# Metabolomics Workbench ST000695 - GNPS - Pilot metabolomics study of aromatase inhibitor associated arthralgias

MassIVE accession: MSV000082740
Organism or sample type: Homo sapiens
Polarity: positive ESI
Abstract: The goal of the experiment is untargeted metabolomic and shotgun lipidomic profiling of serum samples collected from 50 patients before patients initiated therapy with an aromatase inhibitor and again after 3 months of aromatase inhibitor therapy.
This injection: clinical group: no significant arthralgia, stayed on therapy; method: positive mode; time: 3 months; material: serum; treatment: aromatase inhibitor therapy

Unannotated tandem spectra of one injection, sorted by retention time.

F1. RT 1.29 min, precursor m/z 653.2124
Peak;Mass;norm. int. (%)
1;59.0637;16
2;69.0761;1
3;145.1231;8
4;191.1281;2
5;203.1661;4
6;644.4612;10
7;653.2059;100

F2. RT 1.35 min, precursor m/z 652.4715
Peak;Mass;norm. int. (%)
1;59.0628;6
2;119.0844;4
3;159.1352;6
4;592.2904;21
5;594.1595;5
6;625.2092;7
7;635.2670;6
8;643.9609;13
9;650.3759;4
10;652.4725;100

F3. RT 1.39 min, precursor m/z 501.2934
Peak;Mass;norm. int. (%)
1;59.0628;22
2;134.9873;2
3;184.0919;2
4;396.9963;3
5;499.7097;2
6;501.2953;100

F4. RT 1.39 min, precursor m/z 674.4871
Peak;Mass;norm. int. (%)
1;59.0517;19
2;133.0868;84
3;511.1765;55
4;570.2716;39
5;614.2692;100
6;657.4929;83

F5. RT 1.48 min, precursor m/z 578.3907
Peak;Mass;norm. int. (%)
1;184.0733;14
2;395.0984;6
3;451.1647;25
4;502.3312;5
5;520.3387;100
6;561.2695;21
7;578.3911;15

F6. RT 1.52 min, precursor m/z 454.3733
Peak;Mass;norm. int. (%)
1;89.0615;11
2;101.0606;4
3;133.0854;11
4;141.0913;3
5;149.0227;9
6;177.1113;6
7;283.1751;39
8;437.2662;4
9;437.3455;60
10;454.3723;100

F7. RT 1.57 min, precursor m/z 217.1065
Peak;Mass;norm. int. (%)
1;55.0587;6
2;83.0527;7
3;98.9774;15
4;111.0431;17
5;116.9735;6
6;155.0755;22
7;173.0819;38
8;175.9828;14
9;199.0949;10
10;217.1059;100

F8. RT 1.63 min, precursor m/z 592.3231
Peak;Mass;norm. int. (%)
1;119.0844;18
2;184.0736;4
3;251.1380;3
4;279.1300;3
5;413.1980;4
6;427.1634;4
7;533.2473;10
8;547.2734;31
9;557.4562;3
10;592.3271;100

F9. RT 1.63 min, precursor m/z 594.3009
Peak;Mass;norm. int. (%)
1;104.1085;6
2;400.3355;2
3;419.1814;3
4;431.1830;5
5;475.2152;5
6;478.2603;12
7;496.3419;2
8;534.2839;12
9;592.4609;2
10;594.3043;100

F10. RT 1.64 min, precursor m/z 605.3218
Peak;Mass;norm. int. (%)
1;59.0637;6
2;184.0755;7
3;217.0177;4
4;529.3428;10
5;546.3479;6
6;547.3596;29
7;587.4561;2
8;605.3197;100

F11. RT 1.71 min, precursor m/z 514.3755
Peak;Mass;norm. int. (%)
1;89.0621;20
2;90.0647;9
3;133.0845;44
4;134.0909;11
5;177.1111;11
6;327.2022;26
7;328.2065;57
8;329.2049;100
9;414.7638;12
10;497.4008;31

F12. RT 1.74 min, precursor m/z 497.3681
Peak;Mass;norm. int. (%)
1;86.0968;5
2;104.1072;21
3;105.1107;6
4;124.9993;7
5;184.0726;100
6;185.0753;29
7;314.2761;7
8;479.3312;44

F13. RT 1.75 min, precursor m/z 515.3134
Peak;Mass;norm. int. (%)
1;104.1084;7
2;316.9659;2
3;330.1985;2
4;431.1919;2
5;449.1933;2
6;476.7726;6
7;478.2697;6
8;478.3268;11
9;485.7762;10
10;515.3143;100

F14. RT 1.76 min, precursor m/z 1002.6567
Peak;Mass;norm. int. (%)
1;184.0719;4
2;406.3514;2
3;496.3364;5
4;518.3210;27
5;534.2891;8
6;748.2813;3
7;991.6573;13
8;991.6896;4
9;991.7173;3
10;1002.6549;100

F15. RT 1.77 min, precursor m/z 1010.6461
Peak;Mass;norm. int. (%)
1;104.1079;2
2;518.3025;10
3;518.3337;9
4;534.2933;2
5;544.3455;4
6;970.5381;4
7;1010.6399;100

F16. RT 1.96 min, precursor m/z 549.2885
Peak;Mass;norm. int. (%)
1;59.0628;16
2;162.9479;1
3;184.0668;10
4;195.0377;9
5;435.1639;10
6;490.2318;2
7;513.2254;2
8;532.1862;3
9;549.2871;100

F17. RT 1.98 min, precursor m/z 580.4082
Peak;Mass;norm. int. (%)
1;184.0733;10
2;504.3433;5
3;522.3529;100
4;580.4082;13

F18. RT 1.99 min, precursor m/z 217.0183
Peak;Mass;norm. int. (%)
1;55.0565;4
2;83.0556;4
3;98.9780;7
4;111.0428;4
5;133.9734;5
6;155.0693;18
7;158.0153;4
8;173.0789;14
9;175.9852;7
10;217.0200;100

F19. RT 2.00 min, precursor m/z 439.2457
Peak;Mass;norm. int. (%)
1;319.1947;100
2;337.2069;15
3;379.2165;18
4;439.2458;27

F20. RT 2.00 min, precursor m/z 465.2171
Peak;Mass;norm. int. (%)
1;119.0853;17
2;197.0728;11
3;220.1232;29
4;222.1385;13
5;223.1441;14
6;235.1491;100
7;237.1606;36
8;281.1082;13
9;313.1336;24
10;331.1444;52

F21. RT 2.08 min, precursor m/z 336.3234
Peak;Mass;norm. int. (%)
1;57.0735;9
2;81.0711;14
3;89.0633;9
4;151.0971;41
5;195.0388;22
6;216.9571;13
7;301.2886;10
8;319.1158;16
9;319.2966;100
10;336.3206;100

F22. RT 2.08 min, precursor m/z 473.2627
Peak;Mass;norm. int. (%)
1;59.0624;17
2;195.0332;19
3;237.1161;2
4;399.0647;1
5;473.2656;100

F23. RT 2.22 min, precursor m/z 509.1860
Peak;Mass;norm. int. (%)
1;184.0703;15
2;322.0247;18
3;323.0381;12
4;378.0912;14
5;379.0970;44
6;380.0988;27
7;436.1613;14
8;492.2247;75
9;507.5613;11
10;509.1801;100

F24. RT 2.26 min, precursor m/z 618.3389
Peak;Mass;norm. int. (%)
1;88.0772;11
2;119.0854;10
3;133.0618;2
4;235.1441;3
5;263.1322;5
6;397.2181;3
7;411.1835;2
8;531.2506;3
9;531.2730;27
10;618.3366;100

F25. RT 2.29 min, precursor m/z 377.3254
Peak;Mass;norm. int. (%)
1;89.0594;22
2;147.0184;31
3;195.0300;21
4;195.1228;64
5;241.0645;19
6;256.9635;76
7;295.1917;32
8;321.0310;42
9;324.2226;38
10;377.3202;100

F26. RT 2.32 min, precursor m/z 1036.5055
Peak;Mass;norm. int. (%)
1;397.1954;14
2;411.1772;7
3;531.2690;100
4;548.2815;19
5;548.3055;7
6;1036.5002;27

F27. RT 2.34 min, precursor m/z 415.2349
Peak;Mass;norm. int. (%)
1;119.0863;5
2;295.1934;100
3;303.0773;4
4;313.2075;30
5;355.2129;22
6;355.2376;7

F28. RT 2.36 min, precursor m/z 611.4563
Peak;Mass;norm. int. (%)
1;295.1931;100
2;313.2018;27
3;355.2199;16
4;491.2090;9
5;551.4285;90
6;569.4379;12
7;611.4530;15

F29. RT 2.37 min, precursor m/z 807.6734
Peak;Mass;norm. int. (%)
1;295.1922;53
2;313.1945;8
3;489.2152;52
4;490.2224;21
5;491.2228;35
6;551.2307;11
7;551.4324;100
8;687.3318;16
9;687.3564;30
10;747.4720;17

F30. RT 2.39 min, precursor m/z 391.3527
Peak;Mass;norm. int. (%)
1;59.0632;67
2;149.0231;100
3;167.0347;13
4;195.0361;15
5;197.0405;18
6;286.2253;20
7;328.2637;21
8;356.2097;14
9;373.0507;22
10;391.3495;96

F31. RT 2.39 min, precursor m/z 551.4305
Peak;Mass;norm. int. (%)
1;119.0860;37
2;120.0868;13
3;238.1611;12
4;295.1952;32
5;313.2059;11
6;447.1622;10
7;491.1282;10
8;491.1990;10
9;491.2354;10
10;534.2856;100

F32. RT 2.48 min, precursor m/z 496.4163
Peak;Mass;norm. int. (%)
1;89.0612;11
2;104.1066;21
3;124.9995;12
4;133.0852;20
5;177.1154;6
6;184.0730;85
7;283.1764;63
8;478.3287;26
9;479.4005;10
10;496.4169;100

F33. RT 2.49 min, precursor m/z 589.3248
Peak;Mass;norm. int. (%)
1;59.0634;13
2;119.0859;1
3;531.2772;2
4;589.3259;100

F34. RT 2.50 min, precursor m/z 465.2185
Peak;Mass;norm. int. (%)
1;195.0407;44
2;220.1281;27
3;223.1459;6
4;235.1471;100
5;237.1599;13
6;331.1422;60
7;331.1593;55
8;361.2015;16
9;403.2061;12
10;430.3789;13

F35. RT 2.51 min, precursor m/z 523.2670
Peak;Mass;norm. int. (%)
1;59.0638;17
2;104.1048;4
3;124.9969;3
4;184.0721;14
5;184.0855;3
6;403.2140;41
7;403.2345;8
8;421.2344;3
9;463.2078;19
10;523.2744;100

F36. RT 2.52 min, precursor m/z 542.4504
Peak;Mass;norm. int. (%)
1;89.0600;4
2;133.0851;4
3;134.0898;4
4;177.1107;3
5;327.2033;7
6;328.2036;15
7;329.2049;19
8;525.3409;3
9;525.4310;9
10;542.4523;100

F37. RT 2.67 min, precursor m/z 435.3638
Peak;Mass;norm. int. (%)
1;59.0622;17
2;89.0629;24
3;133.0858;26
4;195.0331;36
5;239.1490;73
6;314.9875;100
7;315.0001;18
8;375.0055;34
9;417.1431;14
10;435.3600;56

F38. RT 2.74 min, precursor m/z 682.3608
Peak;Mass;norm. int. (%)
1;525.1759;3
2;581.2393;12
3;637.3019;23
4;682.3607;100

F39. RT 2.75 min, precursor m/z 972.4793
Peak;Mass;norm. int. (%)
1;581.2407;14
2;637.3032;100
3;654.3295;22
4;972.4789;16

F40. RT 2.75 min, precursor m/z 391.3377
Peak;Mass;norm. int. (%)
1;89.0631;7
2;133.0803;7
3;149.0212;100
4;149.0436;6
5;167.0277;10
6;195.0376;7
7;195.1207;39
8;271.9407;12
9;328.2718;41
10;391.3434;5

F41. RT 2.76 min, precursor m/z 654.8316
Peak;Mass;norm. int. (%)
1;337.0233;6
2;393.0868;6
3;525.1804;17
4;581.2419;65
5;582.2458;13
6;637.3037;100
7;638.3096;36

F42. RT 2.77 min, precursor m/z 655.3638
Peak;Mass;norm. int. (%)
1;525.1787;4
2;526.1827;10
3;581.2415;10
4;582.2447;38
5;637.3043;6
6;638.3061;100

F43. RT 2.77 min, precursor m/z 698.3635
Peak;Mass;norm. int. (%)
1;526.1955;4
2;581.2430;15
3;582.2394;27
4;637.2947;9
5;637.3203;10
6;638.3047;100
7;698.3697;38

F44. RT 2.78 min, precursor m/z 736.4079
Peak;Mass;norm. int. (%)
1;100.1121;11
2;637.3003;1
3;701.4460;1
4;736.4050;100

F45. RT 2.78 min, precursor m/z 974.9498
Peak;Mass;norm. int. (%)
1;581.2385;21
2;582.2422;5
3;637.3022;100
4;638.3018;13
5;639.3082;18
6;640.3161;14
7;654.3335;18
8;659.2849;79
9;660.2953;7
10;974.9586;61

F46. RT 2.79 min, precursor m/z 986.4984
Peak;Mass;norm. int. (%)
1;581.2390;19
2;637.3046;100
3;638.3012;9
4;639.3306;8
5;654.3131;8
6;654.3449;4
7;682.3596;78
8;986.4899;16

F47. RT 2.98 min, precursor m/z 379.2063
Peak;Mass;norm. int. (%)
1;149.0220;18
2;214.9513;40
3;232.9588;14
4;251.1994;25
5;256.9642;12
6;258.9713;17
7;308.2222;10
8;326.2345;96
9;344.2363;12
10;362.2527;100

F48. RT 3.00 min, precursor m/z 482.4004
Peak;Mass;norm. int. (%)
1;89.0610;3
2;133.0824;6
3;177.1127;13
4;281.0570;4
5;283.1765;42
6;419.3908;10
7;447.3743;6
8;465.3483;9
9;465.3738;22
10;482.4012;100

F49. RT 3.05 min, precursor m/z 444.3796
Peak;Mass;norm. int. (%)
1;59.0625;44
2;315.1834;6
3;347.3152;6
4;381.3724;12
5;399.2502;24
6;409.3139;8
7;409.3585;6
8;427.2736;6
9;427.3160;13
10;444.3773;100

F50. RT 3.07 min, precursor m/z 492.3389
Peak;Mass;norm. int. (%)
1;124.9989;1
2;163.0151;3
3;251.0468;6
4;307.1061;7
5;363.1695;16
6;419.2345;15
7;433.2727;7
8;457.3254;5
9;475.2971;24
10;492.3438;100

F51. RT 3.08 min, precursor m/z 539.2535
Peak;Mass;norm. int. (%)
1;104.1111;20
2;159.0779;38
3;175.0160;16
4;184.0694;41
5;283.0477;13
6;373.0984;54
7;374.9844;27
8;483.1632;13
9;522.4257;14
10;539.2599;100

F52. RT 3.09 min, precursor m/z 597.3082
Peak;Mass;norm. int. (%)
1;59.0624;23
2;195.0344;7
3;280.2362;4
4;281.2493;8
5;403.2031;10
6;455.1239;21
7;537.2644;6
8;562.4930;19
9;580.4877;5
10;597.3131;100

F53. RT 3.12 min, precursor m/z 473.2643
Peak;Mass;norm. int. (%)
1;59.0634;22
2;88.0825;3
3;195.0384;18
4;278.9522;2
5;279.0922;16
6;318.1357;4
7;473.2672;100

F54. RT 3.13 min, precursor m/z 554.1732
Peak;Mass;norm. int. (%)
1;207.0335;10
2;223.0628;31
3;266.9976;23
4;281.0503;27
5;297.0899;7
6;299.0600;8
7;355.0686;88
8;371.1017;100
9;420.1823;6
10;519.1570;6

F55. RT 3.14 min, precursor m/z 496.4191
Peak;Mass;norm. int. (%)
1;89.0601;27
2;104.1052;7
3;133.0860;25
4;184.0757;78
5;265.1593;5
6;283.1717;74
7;461.3979;15
8;478.3289;28
9;479.3894;22
10;496.4217;100

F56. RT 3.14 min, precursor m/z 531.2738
Peak;Mass;norm. int. (%)
1;119.0855;45
2;133.0652;6
3;235.1430;3
4;243.1005;2
5;263.1264;12
6;307.1122;4
7;397.2004;10
8;411.1787;7
9;529.5845;2
10;531.2713;100

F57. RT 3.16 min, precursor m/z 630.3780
Peak;Mass;norm. int. (%)
1;83.0837;3
2;100.1120;17
3;119.0869;8
4;133.0676;5
5;263.1233;3
6;397.2152;3
7;531.2712;51
8;595.0997;3
9;613.4201;6
10;630.3776;100

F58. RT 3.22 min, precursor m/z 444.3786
Peak;Mass;norm. int. (%)
1;59.0632;63
2;250.1787;11
3;323.2275;13
4;324.2294;46
5;347.3123;10
6;384.2500;22
7;399.2526;27
8;427.2915;11
9;427.3185;12
10;444.3772;100

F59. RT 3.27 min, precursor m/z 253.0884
Peak;Mass;norm. int. (%)
1;59.0633;39
2;116.9681;61
3;134.9791;6
4;195.0365;100
5;253.0892;11

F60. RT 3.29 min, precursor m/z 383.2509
Peak;Mass;norm. int. (%)
1;323.2251;100
2;341.2341;24
3;383.2533;47

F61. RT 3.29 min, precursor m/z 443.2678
Peak;Mass;norm. int. (%)
1;309.2124;24
2;323.2254;100
3;327.2217;7
4;341.2354;24
5;383.2448;27
6;443.2692;22

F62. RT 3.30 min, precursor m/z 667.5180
Peak;Mass;norm. int. (%)
1;309.2092;23
2;323.2272;59
3;327.2169;4
4;341.2378;21
5;383.2420;8
6;607.4988;54
7;625.5154;4
8;626.0887;4
9;626.1216;3
10;667.5188;100

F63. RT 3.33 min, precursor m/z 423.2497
Peak;Mass;norm. int. (%)
1;156.9787;12
2;158.9953;10
3;170.9940;15
4;173.0135;13
5;185.0114;8
6;341.1979;100
7;359.1931;6
8;359.2147;19
9;382.2231;42
10;400.2336;15

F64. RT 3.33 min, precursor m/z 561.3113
Peak;Mass;norm. int. (%)
1;217.0181;100
2;367.2843;22
3;481.2192;4
4;487.2691;4
5;501.2723;4
6;561.3116;31

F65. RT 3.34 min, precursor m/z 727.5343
Peak;Mass;norm. int. (%)
1;309.2110;15
2;323.2254;14
3;327.2255;5
4;341.2375;5
5;383.2443;10
6;443.2726;21
7;607.4926;25
8;667.5153;100
9;727.5359;11

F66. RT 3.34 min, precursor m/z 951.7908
Peak;Mass;norm. int. (%)
1;309.2109;5
2;323.2220;8
3;607.4952;10
4;667.5161;100
5;891.7404;5
6;951.7970;11

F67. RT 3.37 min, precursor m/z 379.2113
Peak;Mass;norm. int. (%)
1;149.0239;30
2;195.0324;11
3;214.9520;19
4;217.0182;30
5;233.1917;19
6;251.2030;43
7;308.2208;17
8;326.2342;81
9;344.2422;46
10;362.2537;100

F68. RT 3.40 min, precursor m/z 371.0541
Peak;Mass;norm. int. (%)
1;59.0637;29
2;116.9669;27
3;152.9925;8
4;195.0366;68
5;268.2616;18
6;310.9961;25
7;329.0083;13
8;353.0424;9
9;355.0768;15
10;371.0535;100

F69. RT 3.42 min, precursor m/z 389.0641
Peak;Mass;norm. int. (%)
1;116.9681;28
2;195.0358;100
3;371.0546;21
4;389.0630;7

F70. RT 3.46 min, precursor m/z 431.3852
Peak;Mass;norm. int. (%)
1;116.9668;22
2;195.0357;76
3;237.0823;100
4;244.1921;6
5;311.3002;4
6;371.2240;7
7;431.3843;48

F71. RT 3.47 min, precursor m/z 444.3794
Peak;Mass;norm. int. (%)
1;59.0631;69
2;299.1607;8
3;310.2152;9
4;323.2235;5
5;324.2250;15
6;339.9593;5
7;347.3138;9
8;399.2520;12
9;427.3152;10
10;444.3746;100

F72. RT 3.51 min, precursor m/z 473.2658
Peak;Mass;norm. int. (%)
1;59.0616;17
2;116.9687;12
3;195.0340;22
4;237.0831;8
5;257.9367;2
6;279.0925;17
7;413.0242;1
8;473.2618;100

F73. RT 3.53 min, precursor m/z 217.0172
Peak;Mass;norm. int. (%)
1;55.0583;4
2;83.0506;5
3;98.9776;4
4;111.0451;12
5;133.9755;4
6;155.0703;14
7;158.0154;4
8;173.0801;20
9;175.9866;10
10;217.0185;100

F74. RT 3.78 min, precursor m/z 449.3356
Peak;Mass;norm. int. (%)
1;59.0629;98
2;195.0358;23
3;348.1168;5
4;387.0838;5
5;388.9639;5
6;414.2933;8
7;431.0240;6
8;431.3815;6
9;431.9049;11
10;449.3349;100

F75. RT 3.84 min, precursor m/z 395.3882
Peak;Mass;norm. int. (%)
1;195.0361;32
2;195.1229;50
3;267.1962;41
4;274.9422;88
5;324.2142;46
6;335.0545;54
7;342.2328;43
8;378.2488;100
9;378.3261;40
10;395.3935;85

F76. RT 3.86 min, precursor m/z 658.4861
Peak;Mass;norm. int. (%)
1;133.0656;2
2;133.0840;2
3;177.0903;25
4;459.2617;8
5;561.3825;1
6;598.4210;2
7;641.4828;2
8;656.3397;1
9;658.4902;100

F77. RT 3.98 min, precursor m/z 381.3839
Peak;Mass;norm. int. (%)
1;172.9439;76
2;214.9463;40
3;260.9541;48
4;260.9659;48
5;321.0051;70
6;336.3229;28
7;363.3086;35
8;364.2598;99
9;364.3138;36
10;381.3803;100

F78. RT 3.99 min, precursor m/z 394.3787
Peak;Mass;norm. int. (%)
1;59.0628;100
2;133.0859;9
3;149.0233;10
4;195.1210;35
5;232.9810;22
6;293.0017;23
7;311.0196;10
8;359.2711;18
9;377.3199;38
10;394.3760;75

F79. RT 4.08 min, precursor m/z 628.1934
Peak;Mass;norm. int. (%)
1;223.0626;24
2;266.9984;16
3;281.0509;18
4;341.0156;17
5;355.0692;92
6;371.1003;100
7;429.0883;17
8;445.1185;29
9;593.1577;7
10;628.1927;58

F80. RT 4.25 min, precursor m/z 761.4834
Peak;Mass;norm. int. (%)
1;179.1070;4
2;219.1734;90
3;688.3917;4
4;744.4553;8
5;761.4805;100

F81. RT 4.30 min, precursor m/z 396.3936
Peak;Mass;norm. int. (%)
1;59.0623;100
2;101.0602;10
3;149.0231;49
4;249.0766;7
5;261.1490;5
6;379.2136;23
7;396.3940;31

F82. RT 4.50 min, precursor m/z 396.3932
Peak;Mass;norm. int. (%)
1;59.0627;100
2;101.0599;8
3;149.0231;41
4;261.1494;5
5;379.2117;21
6;396.3939;38

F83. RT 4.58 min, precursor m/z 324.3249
Peak;Mass;norm. int. (%)
1;59.0516;2
2;101.0604;3
3;115.0751;7
4;201.0442;6
5;279.0930;19
6;289.2010;10
7;307.1754;2
8;307.2093;4
9;307.2597;4
10;324.3254;100

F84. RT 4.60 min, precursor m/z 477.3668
Peak;Mass;norm. int. (%)
1;59.0624;62
2;140.0707;11
3;195.0401;24
4;376.3011;37
5;394.3009;16
6;416.9754;11
7;436.3145;69
8;442.3320;27
9;460.2726;30
10;477.3622;100

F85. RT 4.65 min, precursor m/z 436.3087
Peak;Mass;norm. int. (%)
1;85.1017;5
2;127.1463;5
3;149.0230;34
4;374.2760;6
5;376.2873;64
6;394.3162;6
7;419.1628;22
8;419.3208;46
9;419.3640;6
10;436.3058;100

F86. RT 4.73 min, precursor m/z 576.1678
Peak;Mass;norm. int. (%)
1;299.0298;7
2;315.0568;7
3;423.0095;4
4;463.0478;35
5;479.0808;100
6;497.0904;5
7;520.1036;84
8;576.1675;80

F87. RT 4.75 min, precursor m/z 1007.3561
Peak;Mass;norm. int. (%)
1;479.0783;4
2;895.2299;37
3;951.2903;21
4;1007.3513;100

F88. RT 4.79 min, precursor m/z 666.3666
Peak;Mass;norm. int. (%)
1;509.1845;11
2;565.2473;8
3;621.3098;100
4;666.3673;90

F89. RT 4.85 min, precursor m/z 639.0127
Peak;Mass;norm. int. (%)
1;279.1147;6
2;335.1769;7
3;453.1219;9
4;454.1253;8
5;509.1839;26
6;510.1875;30
7;565.2463;14
8;566.2496;30
9;621.3077;36
10;622.3100;100

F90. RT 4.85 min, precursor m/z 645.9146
Peak;Mass;norm. int. (%)
1;223.0539;23
2;453.1206;49
3;454.1051;18
4;454.1336;32
5;509.1801;100
6;510.1831;27
7;510.1983;79
8;566.2421;36
9;621.3080;20
10;622.3057;96

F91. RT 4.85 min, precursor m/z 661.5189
Peak;Mass;norm. int. (%)
1;125.0010;2
2;184.0727;58
3;643.5016;5
4;661.5264;100

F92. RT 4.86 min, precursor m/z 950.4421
Peak;Mass;norm. int. (%)
1;330.2106;5
2;330.2644;5
3;453.1101;5
4;509.1875;17
5;565.2357;5
6;621.3113;100
7;638.3295;46
8;933.4877;5

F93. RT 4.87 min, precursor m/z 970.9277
Peak;Mass;norm. int. (%)
1;271.2061;6
2;333.3056;8
3;509.1755;5
4;565.2415;12
5;621.3101;100
6;638.3119;4
7;638.3351;17
8;638.3525;11
9;683.2072;4
10;683.2361;6

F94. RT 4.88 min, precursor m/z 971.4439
Peak;Mass;norm. int. (%)
1;334.2106;10
2;509.1859;13
3;621.3091;100
4;622.3041;54
5;638.3399;61
6;639.3303;12
7;639.3819;19
8;683.2454;48
9;684.2305;25
10;684.2587;15

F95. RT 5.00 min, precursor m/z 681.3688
Peak;Mass;norm. int. (%)
1;59.0626;5
2;509.1847;7
3;565.2502;8
4;621.3087;37
5;622.3091;2
6;652.2700;2
7;660.7810;5
8;681.3692;100

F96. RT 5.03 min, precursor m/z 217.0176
Peak;Mass;norm. int. (%)
1;55.0599;4
2;89.0621;3
3;98.9768;5
4;101.0593;4
5;111.0455;10
6;133.9774;6
7;155.0658;9
8;173.0804;13
9;175.9923;6
10;217.0183;100

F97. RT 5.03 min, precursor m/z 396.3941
Peak;Mass;norm. int. (%)
1;59.0619;100
2;101.0595;10
3;113.1355;4
4;149.0230;61
5;249.0743;6
6;261.1592;9
7;379.2012;4
8;379.2119;25
9;379.2426;13
10;396.3971;39

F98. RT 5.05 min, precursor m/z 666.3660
Peak;Mass;norm. int. (%)
1;509.1877;10
2;565.2435;6
3;621.3084;62
4;649.2984;5
5;649.3488;3
6;666.3656;100

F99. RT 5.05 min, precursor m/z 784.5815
Peak;Mass;norm. int. (%)
1;184.0723;20
2;309.2982;1
3;766.5853;1
4;784.5793;100

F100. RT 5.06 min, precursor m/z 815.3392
Peak;Mass;norm. int. (%)
1;116.9665;7
2;195.0353;100
3;219.1711;14
4;798.5047;17
5;815.3429;83
